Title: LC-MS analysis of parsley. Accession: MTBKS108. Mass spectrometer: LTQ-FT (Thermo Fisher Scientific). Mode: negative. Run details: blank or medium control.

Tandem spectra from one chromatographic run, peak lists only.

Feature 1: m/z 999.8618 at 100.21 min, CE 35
981.613:999 982.552:328 669.261:288 771.641:154 913.813:143 955.397:143 818.578:104 925.782:103 964.433:98 631.246:93 593.679:84 431.302:75 901.914:70 931.358:70 607.721:70 996.955:62 507.815:60 908.461:56

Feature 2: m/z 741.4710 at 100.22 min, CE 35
505.278:999 277.317:112 723.411:48

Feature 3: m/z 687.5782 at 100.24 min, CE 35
641.581:999 669.267:44

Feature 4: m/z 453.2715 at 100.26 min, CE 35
407.290:999 435.283:500 391.406:196 409.493:104

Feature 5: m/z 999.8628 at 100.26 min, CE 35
981.467:999 982.567:215 957.168:105 629.355:101 757.662:94 615.201:84 979.576:46 967.664:45 741.534:45

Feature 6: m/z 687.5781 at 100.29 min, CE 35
641.730:999

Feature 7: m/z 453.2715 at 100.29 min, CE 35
407.298:999 435.357:363 391.469:160 409.378:91

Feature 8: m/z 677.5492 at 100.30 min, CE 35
661.691:999 660.535:367 635.449:324 643.583:192 621.372:167 617.565:164 616.758:161 619.738:139 633.662:134 634.596:88 589.186:82 645.835:72 642.768:61 579.647:60 632.738:54 605.868:51 619.084:51 549.479:46

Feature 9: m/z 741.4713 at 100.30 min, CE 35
505.292:999 277.311:92

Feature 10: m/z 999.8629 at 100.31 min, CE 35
982.364:999 983.075:779 922.979:261 747.473:140 983.865:138 793.814:132 833.861:130 955.078:127 668.451:116 753.552:116 702.679:107 981.057:101 723.516:87 744.025:86 381.275:82 683.157:68 724.232:68 754.667:67

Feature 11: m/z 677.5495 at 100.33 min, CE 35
659.578:999 633.721:534 615.804:483 641.570:329 632.650:305 617.437:174 591.459:155 631.207:149 656.794:130 613.067:115 658.530:90 597.278:77 592.862:76 589.211:50 660.390:48 579.783:46 618.497:44 643.290:44

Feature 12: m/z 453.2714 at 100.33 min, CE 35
407.302:999 435.334:358 391.470:153 409.427:93

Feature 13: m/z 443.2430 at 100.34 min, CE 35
425.459:999 387.353:992 382.381:610 424.724:524 407.364:440 389.462:412 293.064:404 383.471:372 355.305:364 381.392:284 327.267:272 297.294:255 396.825:190 353.260:162 385.248:146 243.233:142 269.296:140 325.369:136

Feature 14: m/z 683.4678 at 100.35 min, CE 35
277.327:999 255.225:370 665.778:195 279.296:189 664.906:167 423.333:133 253.222:121 637.180:84 638.690:61 667.612:52 625.708:45 447.302:43

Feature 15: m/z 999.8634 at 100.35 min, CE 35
982.441:999 972.790:474 956.550:463 670.494:428 983.567:405 750.230:397 869.074:373 958.090:355 776.927:343 551.239:298 800.781:233 943.005:204 668.451:180 972.095:141 837.871:139 728.478:130 497.663:99

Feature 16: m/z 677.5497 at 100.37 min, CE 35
659.680:999 633.638:534 615.634:287 658.809:280 641.465:231 617.386:170 612.990:160 630.963:130 631.691:117 619.408:114 593.029:112 579.406:102 632.452:102 613.673:75 563.571:63 614.826:60 589.745:57 597.487:54

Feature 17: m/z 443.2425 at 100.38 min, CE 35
425.405:999 387.358:629 383.441:519 399.384:497 382.312:392 381.407:367 424.305:337 292.993:309 389.203:300 407.460:180 398.770:113 397.267:98 339.408:96 341.158:94 327.387:93 313.291:88 243.144:88 401.359:70

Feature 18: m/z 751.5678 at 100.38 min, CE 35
733.478:999 715.374:925 691.802:646 730.988:497 683.441:420 732.849:370 705.409:359 707.579:315 715.996:268 706.780:261 736.305:251 663.511:227 689.740:187 734.109:181 690.698:174 677.839:162 699.634:155 658.416:136

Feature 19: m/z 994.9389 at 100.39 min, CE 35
976.349:999 975.072:870 977.006:443 903.213:403 749.439:381 980.188:369 935.005:341 930.699:321 766.326:300 750.857:270 977.761:249 513.164:218 806.291:188 765.514:182 964.685:167 605.860:160 731.888:152 629.649:152

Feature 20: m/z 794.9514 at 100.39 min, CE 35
748.465:999 730.964:979 464.257:49 776.584:47

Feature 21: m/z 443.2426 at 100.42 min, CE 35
425.407:999 387.372:421 383.260:379 424.326:323 407.342:235 381.471:203 399.651:192 389.226:174 292.929:160 398.936:117 396.805:113 353.164:98 362.887:84 327.282:76 355.345:76 413.126:74 380.421:68 297.329:61

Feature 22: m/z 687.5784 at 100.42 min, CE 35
643.620:999 645.754:669 671.643:465 604.997:447 642.970:408 673.032:153 617.674:131 653.306:106 624.907:101 580.846:97 629.379:91 409.370:81 641.982:75 661.601:71 628.499:71 436.929:68 648.784:60 668.809:56

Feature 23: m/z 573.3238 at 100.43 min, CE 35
519.517:999

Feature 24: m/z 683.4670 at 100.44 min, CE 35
277.277:999 255.302:413 279.206:248 664.492:212 665.513:201 423.405:176 623.045:121 253.164:85 639.361:81 667.546:65 668.748:61 638.534:60 647.081:59 637.285:52 499.168:46 519.220:44 649.356:44 655.491:42

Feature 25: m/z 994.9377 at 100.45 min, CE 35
977.684:999 976.292:340 977.009:243 974.835:187 690.045:154 577.686:151 566.370:150 949.458:150 518.580:146 791.635:132 587.584:132 764.224:129 933.555:122 713.225:117 926.435:114 947.927:104 542.575:100 781.078:98

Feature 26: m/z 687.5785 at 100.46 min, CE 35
643.682:999 645.678:725 671.563:541 604.960:490 653.413:299 642.974:286 629.455:191 627.760:145 609.539:135 672.736:117 415.483:105 624.957:97 670.258:96 527.277:91 580.926:91 606.062:70 662.095:70 645.003:67

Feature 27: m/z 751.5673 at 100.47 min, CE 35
733.626:999 715.346:900 732.543:801 691.544:569 705.082:400 683.308:377 731.068:369 736.618:311 707.593:303 663.565:227 647.778:225 621.504:198 706.640:163 688.890:150 713.448:147 717.767:142 716.775:139 673.640:123

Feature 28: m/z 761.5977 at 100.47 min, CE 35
743.836:999 741.019:565 507.227:562 746.539:555 715.558:384 743.105:370 508.179:306 699.898:302 745.545:290 701.861:270 725.324:265 703.638:256 717.128:193 717.733:160 685.746:136 705.572:111 667.817:110 509.108:109

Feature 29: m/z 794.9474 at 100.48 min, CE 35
748.461:999 730.936:864 464.261:90 776.562:69 750.831:57

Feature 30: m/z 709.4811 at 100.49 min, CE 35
279.253:999 280.297:174 447.270:141 691.520:56

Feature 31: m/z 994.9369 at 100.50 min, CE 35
762.987:999 976.709:961 974.897:917 665.849:695 950.553:636 723.340:596 697.763:560 977.572:452 888.479:428 662.970:427 962.435:415 408.193:394 929.096:346 961.476:345 705.243:344 921.634:341 978.814:317 645.512:311

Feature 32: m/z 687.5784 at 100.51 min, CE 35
643.674:999 645.605:477 671.535:394 642.819:309 605.178:240 653.373:115 629.065:84 621.489:79 575.455:79 617.484:62 581.046:62 668.907:55 672.884:55 631.568:54 661.670:54 601.673:42 520.915:41

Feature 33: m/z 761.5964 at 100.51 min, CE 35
743.620:999 715.596:581 507.193:408 746.429:392 717.511:340 699.853:260 745.413:246 744.530:232 725.532:230 740.966:185 508.307:159 699.118:129 701.600:112 727.505:102 703.552:101 431.292:89 615.828:84 742.363:83

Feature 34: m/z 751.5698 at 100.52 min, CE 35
733.672:999 732.884:736 715.454:728 731.058:389 683.385:383 691.559:357 707.628:353 705.462:229 706.715:201 693.641:167 647.419:151 497.372:138 671.735:131 689.659:124 649.857:106 537.608:99 717.729:97 421.349:90

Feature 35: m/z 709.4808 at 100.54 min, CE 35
279.261:999 280.260:148 447.270:127 691.490:65

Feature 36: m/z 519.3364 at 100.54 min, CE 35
501.390:999 503.429:434 475.385:431 502.449:360 504.363:150 265.074:126 476.344:94 463.430:75 465.420:56

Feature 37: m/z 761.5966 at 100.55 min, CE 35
743.541:999 507.291:560 717.780:397 745.436:326 744.503:270 746.547:263 740.980:246 717.040:238 715.396:208 699.817:187 701.696:144 703.428:121 673.741:88 687.268:81 663.613:73 725.566:72 508.356:66 683.773:64

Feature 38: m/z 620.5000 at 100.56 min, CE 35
339.323:999 186.198:84 576.619:72

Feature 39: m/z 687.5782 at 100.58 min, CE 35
642.743:999 641.633:173 670.390:105 652.367:64 643.650:56 620.357:54

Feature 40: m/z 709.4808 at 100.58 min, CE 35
279.260:999 447.330:127 691.534:45

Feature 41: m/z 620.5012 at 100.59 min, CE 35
339.270:999 186.057:85 576.657:55

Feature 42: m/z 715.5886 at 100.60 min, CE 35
699.612:999 461.353:450 669.375:45

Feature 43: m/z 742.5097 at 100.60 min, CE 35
412.353:999 505.250:385 506.369:251 724.578:139 723.508:43

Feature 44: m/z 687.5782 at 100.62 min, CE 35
642.517:999 671.745:71 643.473:65 644.475:61 361.218:57 627.420:54 652.225:44

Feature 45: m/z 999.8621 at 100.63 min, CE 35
981.645:999 982.693:739 956.042:177 478.082:130 585.191:122 527.162:88 993.747:74 771.353:52 570.479:46 983.497:44 767.370:43 859.876:42 939.756:41 773.830:41

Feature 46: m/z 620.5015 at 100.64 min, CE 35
339.346:999 186.178:78 576.629:59 575.605:41

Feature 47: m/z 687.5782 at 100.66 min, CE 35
641.647:999

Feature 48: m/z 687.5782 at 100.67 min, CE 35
642.594:999 641.568:161 670.333:72 361.163:56 643.460:41 604.953:41 671.591:40

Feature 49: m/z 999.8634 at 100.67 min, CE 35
981.412:999 982.163:297 999.854:282 670.047:267 459.420:225 982.766:192 483.111:156 946.618:131 966.246:120 954.992:120 953.805:104 669.389:87 668.277:75 609.709:75 941.819:73 760.263:71 671.476:67 940.290:67

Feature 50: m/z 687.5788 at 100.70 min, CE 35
641.643:999

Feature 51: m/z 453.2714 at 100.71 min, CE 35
407.301:999 435.373:272 409.411:69

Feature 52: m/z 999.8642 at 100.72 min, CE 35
981.573:999 982.674:542 745.726:248 525.417:168 919.766:164 610.262:163 659.765:141 649.471:111 911.851:111 830.696:110 805.719:110 415.466:88 719.716:88 473.171:84 941.745:79 761.664:74 958.673:74 959.963:51

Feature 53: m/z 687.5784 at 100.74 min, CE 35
641.606:999 669.470:52

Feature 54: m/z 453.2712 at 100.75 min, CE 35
407.309:999 435.412:300 409.393:69 434.716:46

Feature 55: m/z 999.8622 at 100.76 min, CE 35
983.514:999 982.613:671 670.231:151 901.675:150 972.777:149 781.091:111 964.738:103 956.802:92 728.202:92 954.236:81 925.640:77 979.750:71 940.513:59 971.994:55 936.096:40 981.077:40

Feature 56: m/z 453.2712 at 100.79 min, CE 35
407.326:999 435.340:278 409.393:59

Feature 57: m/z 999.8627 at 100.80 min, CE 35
982.513:999 983.499:280 874.935:180 815.180:163 703.675:148 745.253:117 931.979:113 866.463:112 962.528:95 753.415:93 666.446:84 718.122:84 956.096:78 758.527:59 670.357:49 772.159:46

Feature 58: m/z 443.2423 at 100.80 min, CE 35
425.426:999 387.435:810 399.257:541 424.482:492 407.475:307 383.452:287 293.145:272 381.395:266 382.438:242 389.442:200 385.447:164 409.430:155 355.233:131 297.314:108 213.163:94 413.410:90 313.365:81 401.420:80

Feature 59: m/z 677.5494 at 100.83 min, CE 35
659.691:999 633.766:549 615.785:430 632.834:208 631.379:196 619.667:194 613.021:172 617.553:145 641.445:111 658.469:96 591.721:69 579.674:58 473.266:49 620.753:45 563.327:40

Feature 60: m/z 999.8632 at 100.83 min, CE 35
982.455:999 983.540:760 555.682:442 713.418:411 747.396:295 745.710:284 937.668:263 981.003:237 670.189:232 610.412:180 628.399:166 669.235:135 658.849:131 473.401:73 872.750:67 964.951:67 773.831:49 809.990:48
